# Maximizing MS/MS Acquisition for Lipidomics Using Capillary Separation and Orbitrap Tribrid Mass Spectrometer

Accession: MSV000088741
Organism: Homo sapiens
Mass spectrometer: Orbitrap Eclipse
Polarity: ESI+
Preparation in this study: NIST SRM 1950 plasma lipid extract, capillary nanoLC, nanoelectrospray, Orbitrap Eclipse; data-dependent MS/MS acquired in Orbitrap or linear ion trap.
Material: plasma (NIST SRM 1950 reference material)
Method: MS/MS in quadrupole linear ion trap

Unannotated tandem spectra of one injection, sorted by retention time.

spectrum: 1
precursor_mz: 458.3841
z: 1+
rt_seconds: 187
mz: [83.9811, 127.1140, 140.1131, 153.1671, 156.0941, 199.0650, 203.0021, 228.9261, 248.0271, 259.0730, 323.1611, 340.0770, 369.1420, 370.2960, 381.4270, 395.1250, 405.6741, 422.2770]
intensity: [0.15, 0.78, 0.18, 0.16, 0.30, 0.16, 1.00, 0.27, 0.13, 0.15, 0.15, 0.18, 0.18, 0.14, 0.14, 0.24, 0.15, 0.14]

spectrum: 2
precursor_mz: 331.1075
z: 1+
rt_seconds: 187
mz: [73.0200, 81.0051, 82.9971, 98.9800, 108.0801, 125.1511, 149.0380, 149.9351, 161.0030, 165.1080, 174.8091, 176.7870, 203.0401, 215.1320, 228.9510, 238.1531, 258.8220, 271.2361]
intensity: [0.07, 0.05, 0.04, 1.00, 0.49, 0.04, 0.05, 0.06, 0.07, 0.04, 0.05, 0.04, 0.06, 0.09, 0.14, 0.05, 0.04, 0.07]

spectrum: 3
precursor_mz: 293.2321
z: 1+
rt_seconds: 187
mz: [57.0720, 59.0280, 71.0350, 83.1151, 85.0250, 95.0090, 101.0270, 104.9051, 107.0310, 111.1330, 121.1150, 123.0840, 147.0570, 148.9100, 163.0610, 196.9721, 218.9901, 237.0930]
intensity: [0.15, 0.17, 0.05, 0.08, 0.06, 0.08, 1.00, 0.05, 0.09, 0.04, 0.05, 0.13, 0.05, 0.14, 0.06, 0.04, 0.05, 0.04]

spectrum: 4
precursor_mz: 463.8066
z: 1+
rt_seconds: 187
mz: [65.0431, 72.9991, 149.0751, 214.9480, 223.0171, 228.1551, 337.1770, 357.0211, 359.0011, 360.8470, 361.8640, 390.6640, 408.2500, 409.0910, 426.5220, 426.8870, 432.0660, 447.2820]
intensity: [0.11, 0.10, 0.20, 0.10, 0.19, 0.13, 0.10, 0.11, 0.10, 0.42, 1.00, 0.15, 0.23, 0.12, 0.37, 0.23, 0.31, 0.10]

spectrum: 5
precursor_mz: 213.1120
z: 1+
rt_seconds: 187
mz: [57.0100, 69.0540, 77.0380, 80.9721, 83.0620, 88.0661, 92.9310, 95.0270, 98.9220, 101.9930, 105.1331, 109.0020, 135.9461, 140.0650, 140.9301, 142.0750, 157.9711, 185.9910]
intensity: [0.37, 0.09, 0.22, 0.07, 0.08, 0.14, 0.18, 1.00, 0.16, 0.09, 0.08, 0.08, 0.08, 0.08, 0.66, 0.09, 0.27, 0.15]

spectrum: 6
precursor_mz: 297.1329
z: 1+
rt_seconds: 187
mz: [54.8970, 57.0261, 69.0920, 70.9760, 72.9660, 81.0130, 83.0720, 91.0340, 93.1101, 97.0950, 121.1390, 225.0720, 225.9531, 226.9931, 229.0690, 279.1820, 280.9730, 282.9470]
intensity: [0.20, 0.26, 0.17, 0.10, 0.19, 0.15, 0.09, 0.21, 0.12, 0.12, 0.08, 0.40, 0.13, 1.00, 0.17, 0.10, 0.18, 0.22]

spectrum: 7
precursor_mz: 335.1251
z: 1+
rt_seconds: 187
mz: [57.0061, 84.0521, 100.0690, 101.1360, 116.8490, 121.0020, 137.0000, 149.0311, 149.9801, 195.1870, 201.9850, 240.9940, 248.7920, 253.9100, 259.2371, 290.3160, 301.0901, 304.2080]
intensity: [0.40, 0.25, 0.39, 0.38, 0.32, 0.35, 0.44, 1.00, 0.29, 0.72, 0.26, 0.26, 0.23, 0.25, 0.44, 0.25, 0.31, 0.26]

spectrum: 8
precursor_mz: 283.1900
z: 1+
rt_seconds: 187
mz: [54.9051, 56.9951, 88.0701, 142.1241]
intensity: [0.11, 0.01, 0.39, 1.00]

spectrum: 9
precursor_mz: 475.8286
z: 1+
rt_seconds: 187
mz: [72.9790, 91.0960, 148.9630, 167.0621, 221.0760, 223.0390, 225.0361, 227.0140, 239.1290, 239.9191, 280.9600, 285.0700, 295.0720, 298.9290, 313.0790, 355.1081, 369.1331, 440.9570]
intensity: [0.12, 0.08, 0.49, 0.42, 0.62, 0.07, 0.69, 0.11, 1.00, 0.03, 0.23, 0.06, 0.65, 0.77, 0.10, 0.10, 0.69, 0.04]

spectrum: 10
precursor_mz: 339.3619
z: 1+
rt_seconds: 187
mz: [54.9510, 56.9361, 68.9521, 83.0450, 85.0670, 86.9631, 93.0410, 95.0011, 97.1300, 111.0350, 120.9261, 123.0321, 125.1430, 187.0620, 237.2690, 257.0710, 303.3310, 321.2910]
intensity: [0.11, 1.00, 0.43, 0.35, 0.22, 0.12, 0.13, 0.15, 0.30, 0.18, 0.23, 0.18, 0.12, 0.14, 0.11, 0.11, 0.16, 0.29]

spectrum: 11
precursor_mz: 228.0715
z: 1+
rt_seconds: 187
mz: [54.9851, 55.9751, 56.9160, 59.9721, 69.0250, 70.9830, 73.0120, 74.0080, 81.0510, 82.9590, 84.1000, 94.9980, 97.0920, 107.1280, 109.0451, 142.1100, 200.1420, 210.1021]
intensity: [1.00, 0.57, 0.19, 0.26, 0.15, 0.12, 0.34, 0.08, 0.23, 0.45, 0.35, 0.33, 0.08, 0.07, 0.12, 0.08, 0.19, 0.18]

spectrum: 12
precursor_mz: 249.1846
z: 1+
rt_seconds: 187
mz: [54.9360, 56.9600, 58.8931, 71.0780, 78.9920, 80.9730, 85.9870, 98.9951, 100.9490, 111.0420, 118.0661, 159.9380, 162.0640, 193.0181, 194.1711, 204.1131, 208.1380, 232.1140]
intensity: [0.22, 0.23, 0.39, 0.21, 0.75, 0.95, 0.27, 0.25, 0.86, 0.23, 0.37, 0.34, 0.49, 0.26, 0.40, 0.32, 0.32, 1.00]

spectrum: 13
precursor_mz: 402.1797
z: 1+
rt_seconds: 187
mz: [56.9570, 70.9950, 85.0570, 127.1290, 148.9740, 167.0360, 222.1010, 222.9690, 225.0121, 227.0330, 240.2121, 241.0280, 242.0930, 296.0280, 298.0840, 300.1540, 316.2021, 387.1860]
intensity: [0.60, 0.60, 0.30, 0.31, 1.00, 0.38, 0.33, 0.39, 0.31, 0.80, 0.41, 0.36, 0.79, 0.42, 0.52, 0.41, 0.33, 0.32]

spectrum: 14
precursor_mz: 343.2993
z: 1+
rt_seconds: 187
mz: [56.9760, 73.0360, 75.0970, 83.0990, 90.9871, 97.0311, 99.9151, 101.0040, 105.0400, 124.9720, 129.0530, 149.1670, 162.9900, 173.1310, 202.1021, 240.2001, 325.1110, 327.0681]
intensity: [0.22, 0.45, 0.12, 0.13, 0.35, 0.15, 0.12, 0.15, 0.65, 0.12, 0.20, 0.16, 1.00, 0.11, 0.13, 0.25, 0.21, 0.16]

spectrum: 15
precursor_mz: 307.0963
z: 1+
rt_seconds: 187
mz: [56.9621, 59.0191, 69.0771, 81.0421, 95.0670, 101.1010, 109.1421, 117.1031, 121.0540, 123.0640, 137.1270, 148.9841, 161.0300, 212.9581, 226.9680, 245.1571, 263.3000, 291.0060]
intensity: [0.15, 1.00, 0.04, 0.03, 0.05, 0.03, 0.07, 0.06, 0.04, 0.28, 0.04, 0.05, 0.03, 0.03, 0.03, 0.03, 0.03, 0.07]

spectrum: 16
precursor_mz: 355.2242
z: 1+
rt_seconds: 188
mz: [68.9921, 71.0010, 72.9530, 74.9530, 85.0350, 86.9621, 91.0161, 95.1050, 99.0040, 103.0730, 191.1970, 197.0520, 253.0031, 268.9341, 285.0270, 285.7440, 319.3210, 339.1521]
intensity: [0.02, 0.01, 0.51, 0.03, 0.03, 0.02, 0.63, 0.02, 0.02, 0.01, 0.02, 0.02, 0.02, 0.15, 1.00, 0.02, 0.02, 0.02]

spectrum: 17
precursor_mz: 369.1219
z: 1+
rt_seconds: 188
mz: [71.0241, 73.0090, 73.9861, 91.0460, 92.0081, 101.0780, 111.0581, 112.0070, 129.0050, 130.0600, 147.0311, 148.1220, 269.0880, 285.0930, 285.9601, 299.8020, 302.0450, 356.0220]
intensity: [0.20, 0.74, 0.28, 0.77, 0.13, 0.42, 0.68, 0.22, 1.00, 0.37, 0.34, 0.16, 0.14, 0.39, 0.89, 0.15, 0.31, 0.58]

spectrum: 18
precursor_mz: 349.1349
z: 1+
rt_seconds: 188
mz: [57.0640, 71.0021, 99.0050, 109.1000, 119.0621, 120.9570, 123.0830, 132.9910, 141.0230, 142.1270, 147.1360, 149.0580, 155.0230, 204.8340, 228.8041, 260.9330, 330.9580, 331.3350]
intensity: [0.21, 0.06, 0.09, 0.06, 0.07, 0.05, 0.07, 0.06, 0.05, 0.09, 1.00, 0.27, 0.06, 0.07, 0.08, 0.09, 0.17, 0.17]

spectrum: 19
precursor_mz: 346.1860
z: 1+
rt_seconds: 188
mz: [74.0640, 98.9481, 102.0380, 108.0170, 109.0991, 140.9100, 164.1000, 177.0270, 185.0430, 199.0781, 222.1440, 223.0211, 251.3020, 272.0301, 283.3541, 292.9450, 300.0930, 318.0170]
intensity: [0.15, 0.60, 0.25, 1.00, 0.27, 0.24, 0.15, 0.16, 0.16, 0.23, 0.15, 0.22, 0.17, 0.20, 0.17, 0.23, 0.17, 0.67]

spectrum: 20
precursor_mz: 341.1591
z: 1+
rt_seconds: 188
mz: [54.9800, 56.9020, 71.0820, 72.9871, 73.9611, 85.0551, 91.0510, 91.9330, 94.1250, 99.0610, 100.0841, 141.0890, 150.8910, 288.7661, 325.0340, 325.8060, 326.1460, 326.8080]
intensity: [0.14, 0.25, 0.11, 1.00, 0.38, 0.16, 0.87, 0.31, 0.07, 0.59, 0.30, 0.12, 0.10, 0.11, 0.12, 0.24, 0.31, 0.07]

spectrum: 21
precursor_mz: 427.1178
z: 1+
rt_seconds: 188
mz: [56.9841, 68.9561, 71.0971, 81.0330, 97.0670, 111.0660, 121.0900, 131.1230, 139.0970, 149.0570, 157.0660, 166.9510, 185.0730, 203.0871, 427.1220]
intensity: [0.09, 0.02, 0.14, 0.03, 0.03, 0.02, 0.11, 0.01, 0.28, 0.03, 0.02, 0.01, 0.29, 1.00, 0.02]

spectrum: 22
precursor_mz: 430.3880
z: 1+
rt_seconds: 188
mz: [71.0230, 73.0191, 91.0220, 99.0611, 129.0901, 148.9630, 166.9880, 187.0741, 197.9510, 203.1771, 204.1030, 205.1030, 212.8720, 341.1011, 342.1770, 359.1141, 360.0891, 413.3280]
intensity: [0.14, 0.40, 0.49, 0.32, 0.10, 0.26, 0.15, 0.11, 0.10, 0.22, 0.35, 0.39, 0.14, 0.17, 0.21, 0.23, 1.00, 0.14]

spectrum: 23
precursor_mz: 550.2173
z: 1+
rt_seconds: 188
mz: [148.9590, 166.8860, 221.0580, 222.0890, 223.0470, 225.0560, 226.0001, 226.9690, 239.0630, 240.1131, 241.1451, 241.9200, 297.0780, 298.0500, 300.7870, 302.1270, 371.1060, 372.1930]
intensity: [0.43, 0.37, 1.00, 0.76, 0.94, 0.37, 0.38, 0.67, 1.00, 0.85, 0.80, 0.31, 0.50, 0.35, 0.33, 0.40, 0.38, 0.66]

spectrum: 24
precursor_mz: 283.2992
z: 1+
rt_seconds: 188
mz: [54.9301, 57.0150, 69.0320, 71.0190, 83.0700, 85.0571, 88.0561, 111.0911, 141.9751, 210.9960]
intensity: [0.12, 0.03, 0.01, 0.01, 0.02, 0.01, 0.41, 0.01, 1.00, 0.02]

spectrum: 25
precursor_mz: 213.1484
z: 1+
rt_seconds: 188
mz: [54.9120, 56.9400, 69.0640, 70.9970, 83.0981, 97.0930, 99.0500, 107.1271, 109.0810, 111.0890, 121.0590, 125.0510, 126.0270, 135.0960, 137.0221, 138.9670, 156.9860, 171.1541]
intensity: [0.68, 1.00, 0.97, 0.33, 0.46, 0.50, 0.63, 0.33, 0.32, 0.43, 0.31, 0.25, 0.30, 0.25, 0.29, 0.26, 0.47, 0.32]

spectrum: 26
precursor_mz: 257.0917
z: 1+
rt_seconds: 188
mz: [55.0130, 56.9600, 69.0150, 70.9810, 81.0851, 82.9601, 85.0080, 90.9870, 97.1061, 108.0670, 108.9990, 111.1140, 122.0660, 136.0270, 142.0681, 183.2060, 198.9451, 239.2880]
intensity: [0.40, 0.79, 0.23, 0.39, 0.18, 0.25, 0.20, 0.19, 0.26, 1.00, 0.23, 0.21, 0.37, 0.60, 0.23, 0.21, 0.17, 0.28]

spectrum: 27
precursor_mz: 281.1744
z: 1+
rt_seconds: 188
mz: [56.9650, 69.0400, 73.0380, 81.0160, 83.0460, 84.9771, 90.9730, 95.0770, 97.0580, 109.1000, 111.0860, 123.1111, 135.1401, 149.0071, 150.9760, 263.0481, 265.0010, 266.9871]
intensity: [0.45, 0.27, 0.44, 0.22, 0.23, 0.20, 0.50, 0.22, 0.14, 0.30, 0.18, 0.22, 0.20, 0.25, 0.36, 0.23, 0.66, 1.00]

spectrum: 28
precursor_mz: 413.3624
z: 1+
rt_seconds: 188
mz: [57.0330, 58.9710, 70.9281, 85.0570, 99.9390, 101.0670, 110.9370, 115.1371, 129.0850, 146.9971, 170.9890, 189.0031, 210.2240, 211.1480, 223.1801, 301.1690, 385.0881, 395.1920]
intensity: [0.42, 0.29, 0.97, 0.72, 0.33, 0.45, 0.52, 0.24, 0.48, 0.25, 0.47, 0.83, 0.24, 0.35, 0.23, 1.00, 0.29, 0.25]

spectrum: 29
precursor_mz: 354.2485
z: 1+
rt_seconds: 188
mz: [56.9140, 58.9510, 73.9750, 80.9521, 84.9390, 86.8841, 99.8991, 101.1271, 103.0660, 117.0281, 210.0301, 224.9550, 231.1440, 273.1070, 283.2851, 301.2510, 336.1530, 337.3340]
intensity: [0.19, 0.50, 0.08, 0.11, 0.12, 1.00, 0.15, 0.19, 0.25, 0.08, 0.11, 0.17, 0.09, 0.07, 0.08, 0.12, 0.17, 0.10]

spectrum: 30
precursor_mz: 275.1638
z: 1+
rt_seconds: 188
mz: [54.9450, 56.9720, 82.9831, 85.0950, 88.9760, 107.0650, 136.9750, 149.0610, 151.1730, 161.0290, 177.1151, 185.0751, 187.1261, 197.1150, 199.0240, 201.0360, 215.1701, 257.1010]
intensity: [0.29, 0.50, 0.56, 0.38, 0.36, 0.33, 0.38, 0.60, 0.27, 0.27, 0.41, 0.27, 0.46, 0.53, 0.59, 0.42, 0.53, 1.00]

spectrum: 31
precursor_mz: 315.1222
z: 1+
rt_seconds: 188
mz: [57.0250, 71.0980, 81.0360, 91.0270, 92.0760, 93.0461, 111.0580, 121.0510, 139.0790, 149.0270, 149.9131, 150.9190, 185.1180, 203.0130, 225.0960, 226.0910, 227.0470, 297.0630]
intensity: [0.35, 0.30, 0.35, 0.97, 0.46, 0.28, 0.19, 0.50, 1.00, 0.80, 0.24, 0.24, 0.20, 0.95, 0.30, 0.44, 0.19, 0.12]

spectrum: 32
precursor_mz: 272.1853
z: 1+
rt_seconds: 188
mz: [56.9851, 57.8900, 69.0340, 70.9710, 82.9660, 84.9360, 85.9220, 104.1041, 111.1130, 123.0121, 124.9340, 135.1740, 152.8470, 191.0570, 209.0140, 213.1831, 219.2171, 254.1350]
intensity: [1.00, 0.28, 0.54, 0.27, 0.31, 0.26, 0.28, 0.36, 0.39, 0.52, 0.33, 0.39, 0.24, 0.58, 0.30, 0.37, 0.49, 0.95]

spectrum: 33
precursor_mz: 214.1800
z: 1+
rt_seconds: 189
mz: [45.9980, 56.9810, 76.9610, 87.9810, 93.1220, 95.0321, 105.0830, 110.0001, 121.0900, 127.1261, 140.0521, 140.8970, 157.8891, 167.9910, 185.8670, 186.2111, 196.0611, 214.1820]
intensity: [0.09, 0.27, 0.18, 0.12, 0.08, 0.64, 0.17, 0.05, 0.11, 0.06, 0.10, 0.55, 0.22, 0.08, 0.08, 0.05, 0.05, 1.00]

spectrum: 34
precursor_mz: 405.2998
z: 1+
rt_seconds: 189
mz: [71.0471, 148.9771, 166.9460, 169.0080, 221.2161, 221.8701, 224.0610, 226.0811, 227.1370, 227.9061, 240.8350, 242.1140, 261.0831, 298.2111, 300.0051, 351.1140, 359.1761, 387.0660]
intensity: [0.87, 0.97, 0.47, 0.36, 0.34, 0.44, 0.45, 0.75, 0.75, 0.60, 0.38, 0.42, 0.48, 1.00, 0.36, 0.40, 0.48, 0.71]

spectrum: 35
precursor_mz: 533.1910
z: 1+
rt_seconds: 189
mz: [73.0210, 90.9950, 148.9920, 151.0360, 166.9831, 221.0750, 223.0741, 225.1011, 226.0650, 226.7540, 227.0571, 228.9751, 239.0480, 240.0710, 241.1320, 294.9471, 300.9530, 356.9911]
intensity: [0.32, 0.27, 0.55, 0.24, 0.45, 0.48, 0.54, 0.76, 0.25, 0.24, 0.25, 0.18, 0.98, 0.32, 1.00, 0.23, 0.26, 0.24]

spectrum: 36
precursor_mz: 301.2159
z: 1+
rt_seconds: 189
mz: [56.9160, 69.0380, 80.9700, 82.9810, 85.0951, 99.0761, 113.0740, 135.1331, 146.9180, 173.0280, 211.0521, 213.0421, 215.9810, 226.9250, 229.0251, 242.0090, 255.0730, 283.0701]
intensity: [0.32, 0.31, 0.25, 0.35, 0.27, 0.41, 0.38, 0.27, 0.25, 0.43, 0.55, 0.45, 0.40, 0.33, 0.26, 1.00, 0.51, 0.40]

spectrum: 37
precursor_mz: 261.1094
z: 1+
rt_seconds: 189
mz: [57.0590, 68.9981, 81.0240, 84.0300, 114.1221, 134.9600, 145.1900, 149.0230, 150.8701, 154.9591, 159.1341, 159.9740, 172.8590, 177.0110, 201.1750, 216.0761, 219.0721, 243.2740]
intensity: [0.51, 0.35, 0.30, 0.33, 0.28, 0.26, 0.31, 0.77, 0.37, 0.57, 0.37, 1.00, 0.22, 0.35, 0.34, 0.38, 0.58, 0.37]

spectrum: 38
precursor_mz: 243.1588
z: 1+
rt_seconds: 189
mz: [54.9750, 57.0390, 69.0390, 78.9740, 80.9800, 82.8980, 102.0560, 104.9970, 109.0730, 113.0691, 123.1100, 145.0930, 159.0920, 165.0191, 169.1041, 197.0610, 201.1770, 224.9951]
intensity: [0.93, 0.35, 0.39, 0.21, 0.38, 0.17, 0.37, 0.19, 0.32, 1.00, 0.20, 0.17, 0.29, 0.19, 0.23, 0.17, 0.18, 0.37]

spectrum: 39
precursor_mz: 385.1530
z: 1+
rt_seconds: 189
mz: [57.0450, 70.9530, 73.0640, 90.9070, 101.0770, 111.0141, 129.0170, 146.9770, 225.0090, 225.8950, 227.1270, 228.1040, 240.9001, 242.0240, 284.9011, 354.8330, 355.2421, 371.1561]
intensity: [0.16, 0.10, 0.12, 0.10, 0.29, 0.57, 1.00, 0.54, 0.06, 0.09, 0.05, 0.08, 0.06, 0.06, 0.07, 0.07, 0.08, 0.06]

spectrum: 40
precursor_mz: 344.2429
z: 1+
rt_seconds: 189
mz: [56.9870, 69.0050, 73.0421, 84.9730, 91.0360, 98.9621, 104.9320, 125.1131, 163.0290, 164.1921, 185.1940, 273.1251, 291.0451, 309.0150, 326.2810, 327.0220, 327.3640, 327.8310]
intensity: [0.28, 0.30, 0.40, 0.37, 0.67, 0.62, 0.56, 0.33, 0.55, 0.42, 0.27, 0.35, 0.28, 0.28, 0.46, 1.00, 0.42, 0.29]

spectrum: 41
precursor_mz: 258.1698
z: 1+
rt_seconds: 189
mz: [56.9730, 83.1160, 95.0750, 96.9371, 101.1010, 105.0630, 111.0090, 121.0170, 123.0320, 129.0640, 141.9730, 147.0561, 159.0010, 173.1230, 185.1741, 212.8200, 214.9440, 241.0730]
intensity: [0.33, 0.24, 0.40, 0.25, 0.75, 0.31, 0.46, 0.37, 0.48, 0.66, 0.25, 0.38, 1.00, 0.25, 0.45, 0.47, 0.56, 0.27]

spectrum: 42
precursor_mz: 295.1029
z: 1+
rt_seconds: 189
mz: [71.0650, 73.0270, 74.0631, 75.0231, 81.1011, 84.9690, 91.0201, 182.1281, 226.0320, 226.8810, 227.2530, 228.0340, 230.0240, 265.9840, 267.9130, 280.1391, 281.8221, 283.9720]
intensity: [0.23, 0.22, 0.20, 0.30, 0.29, 0.19, 0.40, 0.20, 0.55, 0.79, 0.20, 1.00, 0.35, 0.20, 0.25, 0.40, 0.35, 0.39]

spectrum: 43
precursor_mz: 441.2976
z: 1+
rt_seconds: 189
mz: [99.0800, 102.1180, 139.0591, 151.9430, 152.9240, 170.8960, 202.9430, 260.7170, 315.2160, 316.8820, 352.1470, 359.2241]
intensity: [1.00, 0.02, 0.01, 0.01, 0.01, 0.01, 0.01, 0.01, 0.01, 0.01, 0.42, 0.01]

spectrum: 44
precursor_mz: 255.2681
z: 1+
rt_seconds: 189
mz: [54.9510, 57.0340, 69.0310, 71.0441, 83.0520, 95.0680, 97.0720, 99.0860, 107.1070, 109.0940, 111.0470, 114.0860, 120.8570, 134.9580, 137.0181, 142.1151, 213.1110, 237.2030]
intensity: [0.51, 1.00, 0.71, 0.31, 0.64, 0.70, 0.50, 0.41, 0.30, 0.33, 0.41, 0.42, 0.32, 0.34, 0.33, 0.61, 0.30, 0.34]

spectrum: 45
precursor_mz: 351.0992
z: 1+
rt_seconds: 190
mz: [58.9490, 101.0390, 123.0351, 143.1870, 150.8191, 155.0130, 171.1900, 195.0560, 210.0971, 228.0600, 229.2630, 230.8131, 236.9601, 245.9271, 273.0800, 282.9550, 292.9770, 333.0840]
intensity: [0.11, 0.63, 0.07, 0.06, 0.05, 0.05, 0.07, 0.06, 0.09, 1.00, 0.06, 0.05, 0.05, 0.08, 0.05, 0.06, 0.04, 0.25]

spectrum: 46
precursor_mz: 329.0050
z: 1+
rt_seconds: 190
mz: [57.0790, 91.0410, 99.0110, 111.1110, 129.0221, 148.8831, 179.2000, 185.0321, 197.1271, 203.2311, 219.0900, 222.0861, 223.1411, 241.1820, 276.9280, 294.8130, 295.2060, 312.1910]
intensity: [0.05, 1.00, 0.75, 0.08, 0.10, 0.50, 0.05, 0.08, 0.07, 0.05, 0.06, 0.06, 0.20, 0.19, 0.12, 0.08, 0.11, 0.05]

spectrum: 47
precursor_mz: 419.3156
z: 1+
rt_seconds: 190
mz: [57.0790, 57.9991, 69.0620, 70.9860, 85.9721, 99.9140, 111.0131, 123.9440, 130.1060, 148.9410, 150.1721, 171.1390, 172.0850, 172.9060, 230.1150, 283.1600, 359.1480, 403.3010]
intensity: [0.14, 0.10, 0.07, 0.18, 0.12, 0.08, 0.09, 0.08, 0.12, 0.18, 0.19, 1.00, 0.51, 0.07, 0.11, 0.07, 0.09, 0.10]

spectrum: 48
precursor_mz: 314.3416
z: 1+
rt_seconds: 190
mz: [57.0511, 70.9881, 73.0271, 78.9510, 80.9911, 91.0240, 92.0161, 97.0951, 99.1130, 100.0370, 107.0630, 122.9540, 149.0331, 150.0150, 152.9630, 225.0780, 225.9200, 242.0981]
intensity: [0.03, 0.01, 0.02, 0.03, 0.38, 0.77, 0.52, 0.02, 0.12, 0.02, 0.01, 0.02, 0.40, 0.29, 0.05, 1.00, 0.03, 0.02]

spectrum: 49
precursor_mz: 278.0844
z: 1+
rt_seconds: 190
mz: [60.0370, 71.0170, 89.0510, 101.0121, 125.9980, 127.8841, 132.1220, 157.9251, 161.0680, 175.9450, 177.1621, 193.1690, 204.0521, 216.1330, 218.8871, 236.2571, 250.0801, 260.9730]
intensity: [1.00, 0.12, 0.08, 0.12, 0.07, 0.08, 0.12, 0.12, 0.08, 0.07, 0.06, 0.07, 0.10, 0.07, 0.17, 0.22, 0.10, 0.07]

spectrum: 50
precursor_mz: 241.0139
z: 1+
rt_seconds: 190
mz: [54.9470, 56.9610, 69.0400, 70.9690, 81.0950, 83.0880, 95.0660, 105.0960, 109.0860, 111.0570, 121.1380, 156.8510, 174.9610, 185.1290, 195.0970, 196.9780, 213.0800, 222.8840]
intensity: [0.30, 0.62, 0.70, 0.32, 0.33, 0.26, 0.35, 0.50, 0.50, 0.25, 0.33, 0.32, 0.24, 0.28, 0.32, 1.00, 0.31, 0.28]

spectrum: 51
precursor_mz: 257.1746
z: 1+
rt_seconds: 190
mz: [55.0320, 56.9881, 70.9680, 81.0491, 83.0530, 85.0921, 91.0400, 95.0800, 99.0740, 108.0950, 122.0000, 132.9980, 135.9810, 140.9860, 142.1540, 156.9330, 197.1800, 229.1301]
intensity: [0.29, 0.86, 0.27, 0.19, 0.23, 0.25, 0.19, 0.31, 0.24, 1.00, 0.38, 0.17, 0.90, 0.33, 0.42, 0.18, 0.17, 0.21]

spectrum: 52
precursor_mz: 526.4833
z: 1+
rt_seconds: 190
mz: [90.9410, 128.1170, 174.9870, 184.1110, 202.1300, 219.9300, 224.1511, 283.1940, 345.3351, 360.9600, 375.7780, 430.8100, 437.8630, 459.6710, 473.0770, 487.3850, 491.2710, 508.0130]
intensity: [0.80, 0.54, 0.52, 0.48, 0.48, 0.63, 0.60, 0.97, 0.74, 0.57, 1.00, 0.67, 0.71, 0.67, 0.67, 0.76, 0.67, 0.51]

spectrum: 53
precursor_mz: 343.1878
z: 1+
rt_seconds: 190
mz: [57.0050, 68.9730, 73.0901, 75.0681, 83.1100, 91.0030, 93.0210, 99.1130, 105.0530, 124.9630, 162.9810, 202.0620, 220.0090, 240.2901, 297.9680, 325.3130, 326.8440, 327.1670]
intensity: [0.16, 0.08, 0.56, 0.10, 0.09, 0.52, 0.10, 0.16, 0.41, 0.08, 1.00, 0.33, 0.24, 0.34, 0.08, 0.11, 0.09, 0.19]

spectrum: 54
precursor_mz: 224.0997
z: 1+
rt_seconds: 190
mz: [54.9530, 56.8930, 58.8980, 73.0061, 91.0260, 92.0220, 100.0260, 123.1650, 148.8800, 149.9350, 155.8470, 156.8481, 177.9100, 182.0601, 195.8950, 206.1501, 209.0490, 212.0410]
intensity: [0.17, 0.16, 0.16, 0.39, 0.32, 0.28, 0.26, 0.21, 0.76, 1.00, 0.17, 0.15, 0.34, 0.20, 0.24, 0.19, 0.17, 0.15]

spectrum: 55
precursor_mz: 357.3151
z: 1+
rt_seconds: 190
mz: [54.9421, 70.9570, 72.9230, 73.9560, 82.9750, 90.9820, 92.9560, 97.0220, 98.9850, 114.9170, 199.2110, 213.1510, 270.9160, 283.2560, 284.7031, 285.1520, 286.9630, 322.1630]
intensity: [0.08, 0.11, 0.41, 0.16, 0.08, 0.31, 0.09, 0.09, 0.26, 0.07, 0.08, 0.09, 0.11, 0.15, 0.10, 0.08, 1.00, 0.09]

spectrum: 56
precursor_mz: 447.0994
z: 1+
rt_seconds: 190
mz: [56.9761, 71.0000, 72.9550, 85.1031, 90.9910, 99.0590, 100.0891, 149.0410, 167.0090, 223.0370, 224.8820, 225.1940, 226.9840, 343.0760, 345.0600, 358.9020, 359.9350, 361.0230]
intensity: [0.19, 0.23, 0.25, 0.31, 0.23, 0.41, 0.10, 0.89, 0.29, 0.08, 0.07, 0.07, 0.08, 0.14, 0.10, 0.20, 0.18, 1.00]

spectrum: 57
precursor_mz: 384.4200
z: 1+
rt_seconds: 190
mz: [56.9751, 58.9081, 67.0490, 102.0880, 114.9240, 117.0690, 127.0110, 186.9670, 193.0300, 202.0760, 239.1241, 243.0300, 244.0260, 263.3020, 276.7720, 279.8980, 296.2020, 349.1590]
intensity: [0.32, 1.00, 0.16, 0.22, 0.37, 0.52, 0.16, 0.16, 0.22, 0.17, 0.15, 0.30, 0.18, 0.23, 0.16, 0.18, 0.17, 0.18]

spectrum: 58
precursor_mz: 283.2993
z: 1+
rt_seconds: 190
mz: [54.9400, 55.9781, 57.0160, 70.0630, 88.0441, 89.1220, 99.0320, 142.0511, 143.1521, 211.9870]
intensity: [0.18, 0.06, 0.02, 0.02, 0.45, 0.22, 0.01, 0.93, 1.00, 0.01]

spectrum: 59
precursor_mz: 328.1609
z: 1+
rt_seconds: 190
mz: [73.0110, 85.0940, 91.0550, 95.1151, 98.9491, 153.0661, 156.8091, 175.8841, 201.8920, 213.7670, 221.0960, 225.0070, 227.0510, 232.8741, 233.9100, 239.0491, 246.9040, 252.0230]
intensity: [0.12, 0.17, 0.12, 0.08, 0.66, 0.10, 0.08, 0.09, 0.08, 0.09, 0.98, 0.36, 0.09, 0.13, 0.12, 1.00, 0.08, 0.08]

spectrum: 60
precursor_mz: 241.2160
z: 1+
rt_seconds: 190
mz: [57.0080, 69.0650, 82.9821, 84.9740, 85.9640, 95.0000, 97.0680, 100.0900, 113.0470, 114.0470, 121.1400, 156.9240, 185.0220, 196.8161, 197.1601, 213.1400, 215.0540, 222.9590]
intensity: [0.97, 0.52, 0.65, 0.39, 0.29, 0.54, 0.39, 0.29, 0.28, 0.37, 0.42, 0.86, 0.44, 1.00, 0.77, 0.53, 0.47, 0.45]

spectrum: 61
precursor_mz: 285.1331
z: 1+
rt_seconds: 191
mz: [56.9850, 62.9120, 85.0880, 88.0770, 89.0730, 90.0050, 99.0431, 142.1050, 142.9961, 144.0580, 159.9711, 160.9040, 172.0711, 215.9181, 233.9821, 243.8740, 267.2290, 269.0080]
intensity: [0.23, 0.24, 0.28, 0.77, 0.23, 0.17, 0.87, 0.81, 0.59, 0.87, 1.00, 0.28, 0.17, 0.58, 0.18, 0.18, 0.18, 0.22]

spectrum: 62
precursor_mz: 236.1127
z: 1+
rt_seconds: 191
mz: [44.9550, 55.9240, 56.9851, 58.0350, 58.9080, 77.0530, 95.0191, 104.0120, 104.9561, 120.9560, 122.9940, 133.0360, 141.0120, 179.0650, 180.0820, 193.8410, 218.1741, 219.0811]
intensity: [0.04, 0.13, 0.35, 0.09, 0.03, 0.08, 0.44, 0.12, 0.09, 0.04, 0.03, 0.04, 0.60, 0.10, 0.39, 0.03, 0.05, 1.00]

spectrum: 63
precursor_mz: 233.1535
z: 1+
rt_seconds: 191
mz: [56.9600, 58.9601, 69.0030, 85.0330, 99.0280, 107.1270, 108.9491, 121.0171, 143.0770, 145.0250, 146.9301, 149.1260, 173.1150, 175.1751, 186.9300, 187.2400, 215.0101, 217.0530]
intensity: [1.00, 0.95, 0.25, 0.22, 0.45, 0.28, 0.25, 0.41, 0.23, 0.29, 0.23, 0.27, 0.40, 0.28, 0.28, 0.21, 0.51, 0.27]

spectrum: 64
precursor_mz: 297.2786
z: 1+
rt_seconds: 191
mz: [56.9430, 72.9721, 78.9420, 81.0531, 83.0750, 84.9740, 90.9540, 97.1280, 111.0830, 121.1330, 125.0800, 225.0880, 225.9950, 227.0291, 229.0080, 266.9191, 281.0130, 282.9171]
intensity: [0.27, 0.19, 0.05, 0.34, 0.06, 0.07, 0.24, 0.08, 0.05, 0.06, 0.05, 0.42, 0.19, 1.00, 0.15, 0.07, 0.11, 0.15]

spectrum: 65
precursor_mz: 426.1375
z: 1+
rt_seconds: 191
mz: [56.9511, 58.9660, 83.0830, 99.0660, 100.9570, 141.9461, 164.1530, 173.0780, 210.1730, 228.9861, 247.0571, 268.1750, 271.0140, 277.2720, 285.0121, 311.1160, 331.8500, 348.9860]
intensity: [0.06, 0.08, 0.09, 0.23, 0.33, 0.06, 0.08, 0.11, 0.21, 0.93, 0.06, 0.14, 1.00, 0.06, 0.05, 0.06, 0.09, 0.24]

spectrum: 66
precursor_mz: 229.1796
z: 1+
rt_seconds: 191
mz: [55.0091, 55.9391, 57.0200, 69.0261, 69.9311, 73.0090, 83.0601, 88.0041, 95.0580, 97.0730, 100.1060, 105.0810, 108.0060, 109.0340, 110.9081, 142.0410, 150.9970, 187.1380]
intensity: [0.06, 0.01, 0.01, 0.14, 0.01, 0.02, 0.03, 0.04, 0.02, 0.02, 1.00, 0.01, 0.12, 0.01, 0.01, 0.03, 0.02, 0.01]

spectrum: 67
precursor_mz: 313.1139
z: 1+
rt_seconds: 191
mz: [54.9150, 56.9510, 73.0381, 79.0710, 81.0311, 91.0510, 92.0100, 99.0470, 100.0360, 110.9900, 123.1180, 125.1670, 148.9480, 149.9680, 153.0550, 225.0571, 225.9650]
intensity: [0.80, 0.03, 0.01, 0.04, 0.40, 0.56, 0.31, 0.09, 0.02, 0.01, 0.01, 0.02, 0.27, 0.17, 0.03, 1.00, 0.03]

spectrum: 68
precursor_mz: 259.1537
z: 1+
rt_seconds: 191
mz: [56.9491, 71.0270, 82.9720, 86.0380, 99.0540, 100.9481, 111.0100, 129.0770, 147.0060, 158.8510, 159.1530, 167.1130, 171.0801, 175.0560, 199.1080, 212.7731, 214.9840, 241.1870]
intensity: [0.25, 0.16, 0.17, 0.19, 0.26, 0.20, 0.43, 0.27, 0.24, 0.45, 0.23, 0.26, 0.19, 0.25, 0.23, 0.24, 1.00, 0.16]

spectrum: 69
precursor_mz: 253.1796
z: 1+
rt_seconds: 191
mz: [85.0020, 87.0471, 88.9210, 95.0240, 98.0640, 121.0490, 141.1561, 142.1340, 144.9480, 149.0800, 151.1331, 151.8901, 161.1261, 191.0791, 195.1501, 198.2400, 226.1651, 236.0721]
intensity: [0.43, 0.74, 0.30, 1.00, 0.36, 0.31, 0.51, 0.62, 0.42, 0.41, 0.33, 0.36, 0.47, 0.31, 0.40, 0.69, 0.46, 0.84]

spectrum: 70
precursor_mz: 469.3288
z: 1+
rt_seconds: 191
mz: [58.8950, 85.9770, 87.0761, 141.8950, 152.0130, 163.9610, 175.1971, 183.0430, 210.2120, 224.9441, 241.7681, 272.9781, 303.0970, 325.3230, 332.3830, 399.2271, 411.7290, 452.2621]
intensity: [0.62, 0.32, 1.00, 0.51, 0.29, 0.57, 0.39, 0.36, 0.26, 0.26, 0.28, 0.67, 0.37, 0.26, 0.52, 0.39, 0.31, 0.45]

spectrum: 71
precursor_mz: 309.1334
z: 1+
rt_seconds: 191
mz: [54.9891, 59.0660, 68.9631, 70.9380, 72.9670, 85.0641, 91.1180, 109.0280, 110.9840, 221.1310, 225.0120, 226.8241, 227.2231, 239.0081, 249.1050, 283.2340, 292.8560, 293.3441]
intensity: [0.02, 0.02, 0.05, 0.03, 0.20, 0.02, 0.23, 0.02, 0.04, 0.91, 0.41, 0.04, 0.05, 1.00, 0.02, 0.02, 0.04, 0.03]

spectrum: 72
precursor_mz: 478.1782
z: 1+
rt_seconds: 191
mz: [148.9340, 150.9980, 166.9320, 169.0740, 221.0520, 222.1411, 223.0700, 225.0350, 226.9991, 239.0750, 240.0930, 241.0950, 294.9481, 296.0630, 297.0540, 299.0710, 301.1790, 371.1200]
intensity: [0.49, 0.29, 0.39, 0.22, 0.68, 0.24, 0.56, 0.70, 0.69, 0.76, 0.37, 0.86, 0.26, 0.29, 0.88, 0.52, 0.68, 1.00]

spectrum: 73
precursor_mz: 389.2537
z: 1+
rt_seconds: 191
mz: [57.0171, 70.9201, 100.9770, 102.0620, 129.0491, 129.9440, 147.0250, 169.0310, 193.1211, 223.0630, 224.9870, 227.2201, 241.0330, 266.2891, 282.8910, 298.9171, 356.1811, 371.3180]
intensity: [0.21, 0.28, 0.45, 0.22, 1.00, 0.25, 0.54, 0.29, 0.19, 0.50, 0.20, 0.20, 0.25, 0.25, 0.21, 0.28, 0.26, 0.19]

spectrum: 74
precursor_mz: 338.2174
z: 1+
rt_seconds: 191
mz: [59.0150, 80.9491, 88.0671, 90.9490, 101.1121, 110.9530, 141.9790, 171.1020, 182.9220, 189.1431, 202.1710, 235.2760, 240.2180, 256.2840, 278.3210, 285.3571, 310.1530, 320.1390]
intensity: [0.15, 0.09, 0.11, 0.07, 1.00, 0.20, 0.07, 0.13, 0.09, 0.08, 0.11, 0.08, 0.07, 0.10, 0.12, 0.08, 0.10, 0.13]
